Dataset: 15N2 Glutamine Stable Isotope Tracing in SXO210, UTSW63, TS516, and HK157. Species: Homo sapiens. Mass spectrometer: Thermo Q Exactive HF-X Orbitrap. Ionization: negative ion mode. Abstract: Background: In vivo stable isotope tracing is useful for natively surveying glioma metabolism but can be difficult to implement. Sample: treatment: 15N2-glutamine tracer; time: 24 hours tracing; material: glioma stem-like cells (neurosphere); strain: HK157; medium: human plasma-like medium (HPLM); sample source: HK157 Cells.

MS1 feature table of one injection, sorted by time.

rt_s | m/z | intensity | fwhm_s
66 | 749.533 | 1.6e5 | 3
66 | 233.155 | 1.5e5 | 10
66 | 212.979 | 1.5e5 | 6
66 | 812.546 | 1.5e5 | 19
66 | 762.586 | 1.5e5 | 21
66 | 163.076 | 1.4e5 | 19
66 | 434.266 | 1.3e5 | 6
66 | 85.030 | 1.3e5 | 38
66 | 863.566 | 1.3e5 | 5
66 | 833.520 | 1.3e5 | 3
66 | 339.327 | 1.2e5 | 9
66 | 299.202 | 1.2e5 | 10
66 | 93.009 | 1.1e5 | 24
66 | 753.564 | 1.1e5 | 17
66 | 226.181 | 1.1e5 | 8
66 | 780.592 | 9.5e4 | 16
66 | 195.139 | 9.3e4 | 9
66 | 70.817 | 9.3e4 | 11
66 | 776.561 | 9.1e4 | 14
66 | 787.534 | 8.7e4 | 22
66 | 218.986 | 8.5e4 | 6
66 | 726.545 | 8.5e4 | 16
66 | 221.155 | 7.2e4 | 16
66 | 779.580 | 6.9e4 | 18
66 | 270.208 | 6.3e4 | 8
66 | 71.014 | 4.3e4 | 8
67 | 269.212 | 3.7e5 | 11
67 | 305.143 | 2.9e5 | 9
67 | 760.515 | 2.7e5 | 10
67 | 335.190 | 2.1e5 | 9
67 | 160.015 | 2.0e5 | 8
67 | 384.960 | 1.8e5 | 11
67 | 385.114 | 1.6e5 | 15
67 | 317.251 | 1.5e5 | 10
67 | 810.531 | 1.4e5 | 10
67 | 224.847 | 1.3e5 | 18
67 | 509.289 | 1.2e5 | 9
67 | 114.936 | 1.2e5 | 6
67 | 700.530 | 9.9e4 | 18
67 | 337.236 | 9.3e4 | 9
